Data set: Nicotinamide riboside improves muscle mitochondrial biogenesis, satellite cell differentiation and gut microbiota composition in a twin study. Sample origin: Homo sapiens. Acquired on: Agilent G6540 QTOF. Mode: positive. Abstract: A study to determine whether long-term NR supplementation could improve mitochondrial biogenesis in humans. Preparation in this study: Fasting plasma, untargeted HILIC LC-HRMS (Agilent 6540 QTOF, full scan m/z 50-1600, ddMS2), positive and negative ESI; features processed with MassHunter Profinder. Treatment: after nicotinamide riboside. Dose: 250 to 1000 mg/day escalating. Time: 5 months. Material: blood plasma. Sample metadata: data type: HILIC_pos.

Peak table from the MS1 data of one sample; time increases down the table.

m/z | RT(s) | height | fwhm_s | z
313.330 | 742 | 4.2e2 | 4 | -
337.141 | 742 | 4.1e2 | 8 | -
428.383 | 743 | 4.8e2 | 7 | -
272.234 | 743 | 4.2e2 | 6 | -
629.503 | 743 | 4.1e2 | 12 | -
243.138 | 744 | 6.1e2 | 7 | -
422.348 | 744 | 4.9e2 | 5 | -
240.196 | 744 | 4.9e2 | 6 | -
121.089 | 744 | 4.4e2 | 4 | -
676.678 | 744 | 4.2e2 | 21 | -
199.129 | 745 | 1.2e3 | 15 | -
179.124 | 745 | 4.2e2 | 11 | -
100.112 | 745 | 4.1e2 | 6 | -
134.096 | 745 | 7.0e2 | 10 | -
166.122 | 745 | 4.1e2 | 6 | -
178.124 | 745 | 3.9e2 | 4 | -
422.352 | 746 | 5.3e2 | 10 | -
128.107 | 746 | 4.7e2 | 12 | -
306.276 | 746 | 4.6e2 | 9 | -
227.156 | 747 | 1.2e3 | 5 | -
206.190 | 747 | 7.0e2 | 19 | -
297.247 | 747 | 3.9e2 | 2 | -
508.543 | 747 | 4.5e2 | 4 | -
107.070 | 747 | 4.3e2 | 15 | -
732.546 | 748 | 4.3e2 | 18 | -
